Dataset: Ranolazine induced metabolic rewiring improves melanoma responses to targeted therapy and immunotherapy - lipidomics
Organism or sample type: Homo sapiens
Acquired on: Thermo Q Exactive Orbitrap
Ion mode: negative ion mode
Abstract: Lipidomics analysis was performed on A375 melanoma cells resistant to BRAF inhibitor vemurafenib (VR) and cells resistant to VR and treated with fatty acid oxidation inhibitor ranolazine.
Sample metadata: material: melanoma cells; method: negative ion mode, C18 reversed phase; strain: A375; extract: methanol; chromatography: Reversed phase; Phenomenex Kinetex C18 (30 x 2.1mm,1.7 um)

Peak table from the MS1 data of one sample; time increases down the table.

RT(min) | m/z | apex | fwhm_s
2.31 | 463.2913 | 1.8e4 | 11
2.31 | 622.3723 | 1.5e4 | 3
2.31 | 137.0597 | 1.5e4 | 37
2.31 | 511.4006 | 1.4e4 | 4
2.31 | 297.2073 | 1.3e4 | 4
2.31 | 399.3119 | 1.2e4 | 5
2.31 | 160.9785 | 1.2e4 | 3
2.32 | 481.2995 | 5.8e4 | 4
2.32 | 443.3017 | 4.9e4 | 8
2.32 | 568.3626 | 4.6e4 | 5
2.32 | 183.0040 | 1.5e4 | 46
2.32 | 333.1921 | 1.3e4 | 3
2.32 | 301.2175 | 6.6e4 | 3
2.32 | 151.0754 | 1.5e4 | 57
2.32 | 441.2502 | 1.2e4 | 4
2.33 | 459.3334 | 3.5e4 | 3
2.33 | 312.2629 | 1.8e4 | 12
2.33 | 529.4476 | 1.7e4 | 3
2.33 | 209.1180 | 1.4e4 | 54
2.33 | 295.1901 | 1.3e4 | 5
2.33 | 566.3473 | 1.2e4 | 3
2.34 | 323.2594 | 8.1e4 | 7
2.34 | 309.2051 | 7.4e4 | 3
2.34 | 412.3430 | 3.4e4 | 3
2.34 | 385.2963 | 1.7e4 | 34
2.34 | 373.2234 | 1.6e4 | 9
2.34 | 153.0547 | 1.5e4 | 62
2.34 | 481.3535 | 1.4e4 | 18
2.34 | 247.1187 | 7.1e4 | 3
2.34 | 277.2175 | 6.2e4 | 5
2.34 | 370.3048 | 1.9e4 | 11
2.34 | 521.2604 | 1.5e4 | 2
2.34 | 160.9345 | 1.4e4 | 9
2.35 | 566.3832 | 4.2e4 | 3
2.35 | 551.3822 | 2.7e4 | 3
2.35 | 186.1210 | 1.2e4 | 2
2.35 | 259.9517 | 1.2e4 | 3
2.35 | 237.1496 | 1.2e4 | 3
2.36 | 466.2942 | 4.5e4 | 4
2.36 | 255.2468 | 2.0e4 | 12
